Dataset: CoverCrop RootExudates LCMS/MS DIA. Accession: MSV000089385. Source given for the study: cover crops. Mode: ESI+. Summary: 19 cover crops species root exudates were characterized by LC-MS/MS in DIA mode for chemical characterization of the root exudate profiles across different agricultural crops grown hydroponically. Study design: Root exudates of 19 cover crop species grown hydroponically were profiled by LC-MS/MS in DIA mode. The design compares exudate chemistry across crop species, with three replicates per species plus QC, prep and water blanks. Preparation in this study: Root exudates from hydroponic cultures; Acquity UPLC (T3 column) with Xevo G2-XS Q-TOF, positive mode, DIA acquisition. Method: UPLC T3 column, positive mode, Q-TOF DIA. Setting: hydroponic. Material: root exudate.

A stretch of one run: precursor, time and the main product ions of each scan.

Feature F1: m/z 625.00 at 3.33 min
Peak	Peak m/z	Abundance
1	349.184	1.00
2	280.191	0.52
3	461.199	0.48
4	363.163	0.46
5	112.112	0.44
6	191.167	0.33
7	123.082	0.19
8	350.188	0.18
9	91.055	0.15
10	135.082	0.13
11	462.203	0.11
12	180.102	0.11
13	110.097	0.10
14	120.080	0.10
15	198.112	0.10
16	207.149	0.10
17	172.113	0.10
18	109.089	0.10

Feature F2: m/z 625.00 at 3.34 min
Peak	Peak m/z	Abundance
1	349.184	1.00
2	461.200	0.35
3	112.112	0.32
4	363.164	0.31
5	280.191	0.24
6	350.188	0.16
7	191.167	0.16
8	123.082	0.12
9	177.093	0.09
10	135.082	0.09
11	120.081	0.09
12	91.054	0.08
13	462.204	0.08
14	172.112	0.08
15	136.077	0.08
16	333.081	0.07
17	276.196	0.07
18	83.060	0.07

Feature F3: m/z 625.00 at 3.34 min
Peak	Peak m/z	Abundance
1	349.184	1.00
2	112.112	0.21
3	363.163	0.19
4	461.200	0.18
5	350.188	0.16
6	280.190	0.11
7	123.082	0.09
8	191.167	0.07
9	177.092	0.06
10	120.081	0.06
11	91.055	0.06
12	83.060	0.06
13	135.081	0.06
14	172.112	0.06
15	108.081	0.05
16	365.157	0.05
17	136.076	0.04
18	122.096	0.04

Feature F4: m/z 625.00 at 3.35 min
Peak	Peak m/z	Abundance
1	349.184	1.00
2	112.113	0.16
3	350.188	0.15
4	363.163	0.13
5	461.201	0.09
6	123.082	0.07
7	83.060	0.06
8	280.190	0.06
9	177.094	0.06
10	135.082	0.05
11	120.081	0.05
12	365.158	0.05
13	91.054	0.05
14	136.077	0.04
15	108.081	0.04
16	191.166	0.04

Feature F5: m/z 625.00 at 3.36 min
Peak	Peak m/z	Abundance
1	349.184	1.00
2	350.188	0.16
3	112.113	0.13
4	363.163	0.10
5	461.200	0.05
6	123.081	0.05
7	365.158	0.05
8	135.082	0.05
9	120.081	0.05
10	83.060	0.05
11	109.070	0.05
12	91.054	0.04
13	136.077	0.04

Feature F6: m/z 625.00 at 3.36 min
Peak	Peak m/z	Abundance
1	349.184	1.00
2	350.188	0.16
3	112.112	0.11
4	363.164	0.09
5	123.082	0.05
6	365.158	0.05
7	177.094	0.05
8	83.061	0.05
9	120.080	0.04
10	461.200	0.04
11	135.082	0.04

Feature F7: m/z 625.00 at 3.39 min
Peak	Peak m/z	Abundance
1	349.184	1.00
2	350.188	0.16
3	363.163	0.14
4	112.113	0.08
5	83.060	0.08
6	199.099	0.06
7	198.092	0.05
8	365.158	0.05
9	123.082	0.05
10	214.123	0.04
11	305.158	0.04

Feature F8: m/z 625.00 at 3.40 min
Peak	Peak m/z	Abundance
1	349.184	1.00
2	350.188	0.16
3	363.164	0.16
4	112.113	0.06
5	365.159	0.05
6	83.061	0.05
7	305.157	0.05
8	199.100	0.05

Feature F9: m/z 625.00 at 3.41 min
Peak	Peak m/z	Abundance
1	349.184	1.00
2	350.186	0.15
3	363.163	0.14
4	365.158	0.06
5	112.112	0.06
6	305.158	0.04

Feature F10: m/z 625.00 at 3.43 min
Peak	Peak m/z	Abundance
1	349.184	1.00
2	112.112	0.20
3	350.188	0.16
4	461.199	0.11
5	135.082	0.09
6	191.082	0.09
7	123.081	0.08
8	108.081	0.08
9	120.080	0.07
10	177.091	0.07
11	91.055	0.06
12	146.095	0.05
13	347.123	0.05
14	136.078	0.05
15	134.096	0.05
16	189.089	0.05
17	107.050	0.05
18	365.158	0.04

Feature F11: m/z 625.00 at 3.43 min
Peak	Peak m/z	Abundance
1	349.184	1.00
2	112.112	0.57
3	461.200	0.35
4	191.082	0.30
5	135.082	0.29
6	123.082	0.22
7	120.081	0.20
8	109.070	0.20
9	108.081	0.19
10	347.122	0.18
11	350.187	0.17
12	91.055	0.15
13	417.176	0.15
14	146.096	0.15
15	136.077	0.14
16	189.089	0.14
17	134.096	0.13
18	243.090	0.13

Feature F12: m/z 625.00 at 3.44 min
Peak	Peak m/z	Abundance
1	112.112	1.00
2	191.082	0.79
3	461.200	0.79
4	349.184	0.57
5	347.122	0.49
6	135.082	0.45
7	123.082	0.38
8	177.093	0.35
9	120.081	0.33
10	417.174	0.33
11	91.055	0.30
12	189.090	0.30
13	108.081	0.30
14	146.095	0.26
15	136.077	0.26
16	107.051	0.25
17	134.096	0.22
18	307.129	0.21

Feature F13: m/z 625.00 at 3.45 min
Peak	Peak m/z	Abundance
1	191.082	1.00
2	461.200	0.97
3	112.112	0.89
4	347.122	0.70
5	135.082	0.36
6	417.174	0.32
7	91.055	0.28
8	120.081	0.27
9	177.091	0.27
10	123.081	0.27
11	108.082	0.25
12	325.142	0.25
13	307.128	0.24
14	136.077	0.24
15	189.089	0.23
16	147.080	0.22
17	349.186	0.22
18	134.097	0.21

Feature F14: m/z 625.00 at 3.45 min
Peak	Peak m/z	Abundance
1	461.200	1.00
2	191.082	0.97
3	112.113	0.75
4	347.123	0.65
5	135.081	0.28
6	417.175	0.28
7	307.131	0.25
8	177.093	0.24
9	91.055	0.24
10	325.141	0.23
11	462.204	0.22
12	120.081	0.22
13	108.082	0.21
14	123.081	0.21
15	189.090	0.20
16	136.078	0.19
17	333.080	0.18
18	146.096	0.17

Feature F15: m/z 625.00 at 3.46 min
Peak	Peak m/z	Abundance
1	461.200	1.00
2	112.113	0.91
3	191.082	0.87
4	347.122	0.59
5	123.083	0.34
6	135.081	0.32
7	417.174	0.32
8	120.081	0.29
9	91.055	0.29
10	177.092	0.28
11	392.216	0.27
12	394.232	0.25
13	108.081	0.24
14	136.077	0.23
15	96.046	0.23
16	325.140	0.23
17	462.204	0.22
18	307.129	0.22

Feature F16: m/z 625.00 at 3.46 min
Peak	Peak m/z	Abundance
1	112.113	1.00
2	461.200	0.79
3	191.082	0.56
4	135.082	0.39
5	347.123	0.38
6	417.175	0.37
7	123.082	0.35
8	392.215	0.34
9	96.046	0.31
10	120.081	0.31
11	177.091	0.31
12	394.231	0.29
13	91.054	0.28
14	108.081	0.27
15	136.077	0.25
16	375.128	0.25
17	122.096	0.25
18	189.088	0.23

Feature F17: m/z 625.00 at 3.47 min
Peak	Peak m/z	Abundance
1	112.112	1.00
2	461.200	0.50
3	417.174	0.42
4	135.082	0.37
5	177.093	0.37
6	123.081	0.36
7	91.054	0.31
8	108.081	0.30
9	120.081	0.30
10	394.230	0.30
11	96.045	0.29
12	275.147	0.26
13	122.097	0.26
14	375.128	0.26
15	189.090	0.25
16	392.215	0.25
17	147.080	0.24
18	136.077	0.23

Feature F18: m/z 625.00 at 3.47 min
Peak	Peak m/z	Abundance
1	112.112	1.00
2	417.174	0.64
3	135.082	0.39
4	108.081	0.38
5	461.200	0.37
6	123.082	0.36
7	394.231	0.34
8	275.147	0.34
9	91.055	0.33
10	177.093	0.32
11	109.071	0.31
12	120.081	0.30
13	96.045	0.28
14	136.077	0.26
15	375.128	0.24
16	147.079	0.24
17	189.088	0.22
18	184.075	0.22

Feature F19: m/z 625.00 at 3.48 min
Peak	Peak m/z	Abundance
1	112.112	1.00
2	417.175	0.92
3	108.081	0.44
4	123.083	0.38
5	394.231	0.38
6	96.046	0.38
7	135.082	0.36
8	275.147	0.30
9	91.055	0.29
10	120.080	0.29
11	461.200	0.27
12	136.077	0.26
13	147.080	0.25
14	189.089	0.24
15	107.051	0.24
16	184.075	0.24
17	177.089	0.23
18	109.068	0.22

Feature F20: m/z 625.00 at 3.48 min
Peak	Peak m/z	Abundance
1	112.113	1.00
2	417.174	0.78
3	96.045	0.45
4	394.230	0.42
5	108.081	0.41
6	123.083	0.37
7	177.093	0.29
8	135.081	0.28
9	91.055	0.28
10	120.081	0.27
11	184.074	0.27
12	136.077	0.25
13	147.080	0.23
14	109.068	0.22
15	189.088	0.22
16	107.050	0.20
17	134.097	0.20
18	433.205	0.19

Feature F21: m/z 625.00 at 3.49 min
Peak	Peak m/z	Abundance
1	112.112	1.00
2	394.231	0.58
3	417.174	0.57
4	96.045	0.52
5	108.081	0.41
6	184.075	0.37
7	123.082	0.36
8	177.093	0.32
9	135.081	0.31
10	120.081	0.28
11	91.055	0.27
12	147.081	0.25
13	136.078	0.24
14	107.051	0.23
15	433.205	0.22
16	115.055	0.22
17	134.097	0.21
18	189.089	0.19

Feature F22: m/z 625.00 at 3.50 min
Peak	Peak m/z	Abundance
1	112.112	1.00
2	394.231	0.82
3	96.045	0.56
4	108.081	0.39
5	123.082	0.39
6	417.175	0.37
7	177.094	0.37
8	135.082	0.36
9	184.074	0.34
10	91.055	0.32
11	109.071	0.32
12	120.081	0.32
13	176.108	0.26
14	433.207	0.26
15	147.080	0.25
16	107.050	0.24
17	136.078	0.24
18	110.097	0.23

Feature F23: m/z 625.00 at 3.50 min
Peak	Peak m/z	Abundance
1	112.112	1.00
2	394.231	0.84
3	96.045	0.46
4	135.082	0.39
5	123.082	0.36
6	107.051	0.34
7	108.081	0.33
8	176.107	0.33
9	91.054	0.32
10	120.081	0.27
11	110.097	0.26
12	292.191	0.26
13	147.080	0.26
14	184.075	0.25
15	433.204	0.23
16	131.079	0.23
17	164.108	0.23
18	417.175	0.22

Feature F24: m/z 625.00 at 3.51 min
Peak	Peak m/z	Abundance
1	112.112	1.00
2	394.231	0.73
3	123.082	0.38
4	176.107	0.38
5	135.082	0.38
6	107.050	0.34
7	96.045	0.33
8	91.055	0.33
9	165.093	0.32
10	108.081	0.30
11	177.092	0.30
12	292.191	0.29
13	192.175	0.28
14	120.081	0.28
15	147.080	0.28
16	433.204	0.27
17	294.206	0.27
18	110.097	0.26

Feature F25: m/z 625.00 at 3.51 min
Peak	Peak m/z	Abundance
1	112.112	1.00
2	394.231	0.56
3	135.081	0.37
4	123.081	0.34
5	107.050	0.33
6	91.055	0.33
7	177.093	0.30
8	176.107	0.29
9	165.094	0.28
10	433.205	0.28
11	147.080	0.27
12	120.081	0.27
13	131.077	0.27
14	110.096	0.26
15	405.175	0.26
16	108.081	0.25
17	407.189	0.25
18	192.175	0.25

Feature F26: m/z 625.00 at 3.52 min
Peak	Peak m/z	Abundance
1	112.113	1.00
2	394.231	0.49
3	135.083	0.34
4	123.082	0.34
5	91.055	0.31
6	120.081	0.29
7	177.090	0.28
8	407.190	0.27
9	107.050	0.24
10	405.174	0.24
11	131.075	0.23
12	108.081	0.23
13	147.080	0.23
14	253.142	0.22
15	115.055	0.21
16	433.205	0.21
17	121.089	0.21
18	122.097	0.20

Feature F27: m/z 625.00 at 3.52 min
Peak	Peak m/z	Abundance
1	112.113	1.00
2	394.231	0.43
3	123.082	0.30
4	135.081	0.28
5	407.189	0.27
6	109.069	0.27
7	91.054	0.27
8	120.082	0.24
9	405.175	0.20
10	177.089	0.20
11	108.081	0.20
12	253.142	0.20
13	131.074	0.19
14	122.097	0.19
15	136.078	0.19
16	115.054	0.18
17	189.089	0.18
18	433.204	0.18

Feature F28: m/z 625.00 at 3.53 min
Peak	Peak m/z	Abundance
1	112.112	1.00
2	394.231	0.39
3	407.189	0.32
4	123.082	0.30
5	135.082	0.30
6	177.093	0.28
7	91.055	0.28
8	417.173	0.25
9	433.206	0.23
10	120.081	0.23
11	253.143	0.22
12	108.081	0.21
13	131.076	0.21
14	405.173	0.20
15	115.054	0.20
16	134.097	0.19
17	189.089	0.19
18	237.160	0.18

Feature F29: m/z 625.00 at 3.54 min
Peak	Peak m/z	Abundance
1	112.112	1.00
2	394.231	0.43
3	407.190	0.37
4	123.083	0.34
5	135.083	0.31
6	177.092	0.30
7	433.205	0.27
8	91.054	0.26
9	405.174	0.24
10	417.174	0.23
11	120.080	0.22
12	253.142	0.21
13	108.081	0.20
14	131.075	0.19
15	134.097	0.18
16	136.078	0.18
17	146.096	0.18
18	147.080	0.17

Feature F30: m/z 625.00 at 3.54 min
Peak	Peak m/z	Abundance
1	112.112	1.00
2	394.231	0.45
3	407.189	0.40
4	405.174	0.34
5	433.204	0.32
6	123.082	0.30
7	253.143	0.28
8	91.054	0.27
9	135.080	0.22
10	177.091	0.22
11	120.081	0.21
12	131.075	0.20
13	121.091	0.20
14	122.097	0.19
15	289.163	0.19
16	108.082	0.19
17	134.096	0.18
18	136.077	0.18
